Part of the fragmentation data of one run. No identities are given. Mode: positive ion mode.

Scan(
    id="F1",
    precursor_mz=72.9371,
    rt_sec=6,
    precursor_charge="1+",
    peakList=[(55.9341, 1000), (56.3822, 138), (72.9389, 434)]
)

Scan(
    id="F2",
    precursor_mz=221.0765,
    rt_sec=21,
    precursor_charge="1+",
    peakList=[(56.9642, 504), (58.0622, 481), (68.9638, 523), (77.0361, 1000), (78.0300, 582), (78.0363, 576), (89.0378, 837), (109.0515, 585), (117.0417, 794), (128.0507, 528)]
)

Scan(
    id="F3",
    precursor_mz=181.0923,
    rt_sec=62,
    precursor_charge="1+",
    peakList=[(50.0100, 127), (51.0172, 1000), (52.0230, 348), (52.9958, 186), (63.0159, 204), (65.0317, 339), (70.0572, 262), (75.0128, 139), (77.0306, 305), (91.0404, 230)]
)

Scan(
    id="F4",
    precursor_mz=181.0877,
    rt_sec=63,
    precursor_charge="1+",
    peakList=[(50.0110, 155), (51.0176, 1000), (52.0237, 575), (55.0109, 459), (62.0067, 179), (65.0313, 487), (77.0294, 365), (89.0271, 394), (91.0491, 154), (105.0282, 153)]
)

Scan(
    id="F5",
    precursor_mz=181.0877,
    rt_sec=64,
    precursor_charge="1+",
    peakList=[(51.0176, 1000), (52.0245, 376), (53.0324, 296), (63.0145, 385), (65.0309, 640), (75.0113, 272), (77.0300, 604), (80.0372, 159), (89.0286, 160), (102.0026, 199)]
)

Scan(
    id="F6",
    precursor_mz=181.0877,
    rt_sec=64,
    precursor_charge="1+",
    peakList=[(50.0090, 723), (51.0177, 1000), (52.0251, 977), (63.0149, 733), (64.0246, 447), (65.0289, 719), (77.0285, 306), (78.0408, 271), (89.0305, 385), (91.0407, 331)]
)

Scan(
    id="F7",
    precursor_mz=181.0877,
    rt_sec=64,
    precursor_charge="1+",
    peakList=[(51.0167, 1000), (52.0246, 452), (53.0324, 226), (63.0146, 342), (65.0334, 211), (75.0119, 312), (77.0292, 273), (78.0354, 251), (79.0420, 268), (89.0270, 295)]
)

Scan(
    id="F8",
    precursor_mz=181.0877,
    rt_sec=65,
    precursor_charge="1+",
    peakList=[(50.0070, 151), (51.0169, 816), (52.0245, 395), (53.0316, 300), (63.0146, 189), (77.0276, 1000), (80.0374, 164), (87.0125, 252), (115.0369, 144), (116.0443, 214)]
)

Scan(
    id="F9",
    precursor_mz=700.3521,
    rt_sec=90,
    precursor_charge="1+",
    peakList=[(70.0631, 457), (209.0861, 842), (237.1187, 533), (255.1064, 458), (396.2067, 1000), (397.2142, 608), (398.1643, 814), (424.1865, 479), (442.1858, 418), (495.2731, 832)]
)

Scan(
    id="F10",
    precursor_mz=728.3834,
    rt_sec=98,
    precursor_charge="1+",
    peakList=[(209.0872, 331), (283.1362, 251), (308.1581, 462), (327.1600, 271), (329.1473, 343), (373.1655, 297), (396.2067, 1000), (426.1958, 772), (471.2242, 225), (495.2746, 803)]
)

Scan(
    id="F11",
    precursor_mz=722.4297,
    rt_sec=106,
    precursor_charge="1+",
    peakList=[(209.0872, 238), (299.1527, 365), (308.1541, 259), (323.1895, 504), (396.2053, 1000), (420.2470, 469), (464.2275, 234), (464.2701, 451), (495.2698, 255), (678.3889, 235)]
)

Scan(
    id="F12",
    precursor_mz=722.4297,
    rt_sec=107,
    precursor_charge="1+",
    peakList=[(138.0534, 253), (209.0858, 448), (237.1190, 168), (299.1586, 389), (308.1591, 248), (323.1896, 240), (396.2081, 1000), (420.2425, 239), (464.2655, 202), (495.2715, 358)]
)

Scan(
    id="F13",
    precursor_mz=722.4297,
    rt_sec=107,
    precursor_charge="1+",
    peakList=[(138.0521, 228), (209.0882, 429), (237.1221, 267), (308.1556, 227), (323.1899, 284), (396.2108, 1000), (397.2091, 307), (420.2423, 490), (464.2667, 278), (495.2721, 289)]
)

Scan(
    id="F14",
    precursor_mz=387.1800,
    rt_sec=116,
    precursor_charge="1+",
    peakList=[(55.0249, 54), (65.0102, 54), (77.0134, 424), (79.0293, 334), (80.0318, 61), (91.0324, 120), (93.0493, 64), (103.0349, 160), (105.0514, 1000), (106.0550, 82)]
)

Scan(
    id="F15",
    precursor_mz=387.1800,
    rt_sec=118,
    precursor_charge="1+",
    peakList=[(65.0299, 43), (77.0302, 457), (78.0315, 73), (79.0449, 556), (91.0427, 61), (103.0419, 182), (105.0583, 1000), (106.0607, 129)]
)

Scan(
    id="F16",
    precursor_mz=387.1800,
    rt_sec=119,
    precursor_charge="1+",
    peakList=[(51.0161, 47), (77.0284, 562), (79.0436, 453), (80.0494, 93), (91.0415, 61), (103.0412, 179), (105.0565, 1000), (106.0613, 59)]
)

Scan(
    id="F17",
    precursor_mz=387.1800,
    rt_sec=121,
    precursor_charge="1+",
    peakList=[(65.0298, 47), (77.0296, 442), (79.0452, 445), (80.0493, 68), (91.0433, 42), (103.0415, 269), (105.0579, 1000), (106.0577, 85)]
)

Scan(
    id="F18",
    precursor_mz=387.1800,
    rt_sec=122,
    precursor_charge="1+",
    peakList=[(77.0295, 569), (78.0334, 110), (79.0447, 549), (80.0474, 96), (91.0454, 74), (103.0422, 234), (104.0447, 61), (105.0588, 1000), (106.0599, 172)]
)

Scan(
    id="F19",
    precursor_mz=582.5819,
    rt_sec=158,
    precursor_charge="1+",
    peakList=[(57.0633, 1000), (58.0647, 68), (69.0600, 123), (70.0565, 529), (71.0766, 263), (81.0606, 68), (85.0900, 118), (88.0652, 370), (102.0790, 90), (311.2592, 77)]
)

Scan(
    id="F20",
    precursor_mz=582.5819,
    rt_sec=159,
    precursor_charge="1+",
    peakList=[(55.0479, 81), (57.0637, 1000), (69.0608, 78), (70.0564, 493), (71.0779, 271), (85.0916, 111), (88.0659, 466), (102.0799, 88), (106.0735, 56), (311.2650, 63)]
)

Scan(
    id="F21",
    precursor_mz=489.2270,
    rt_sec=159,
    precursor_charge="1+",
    peakList=[(77.0374, 133), (79.0534, 159), (91.0540, 58), (103.0532, 71), (105.0694, 1000), (106.0716, 122), (119.0483, 91)]
)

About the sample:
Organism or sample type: Antarctic bacteria
Mass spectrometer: Agilent QTOF
Sample: treatment: lipopolysaccharide (LPS); medium: CGA
Dataset: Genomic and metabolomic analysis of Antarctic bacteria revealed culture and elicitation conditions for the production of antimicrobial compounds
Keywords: Metabolome, Antarctic, Bacteria
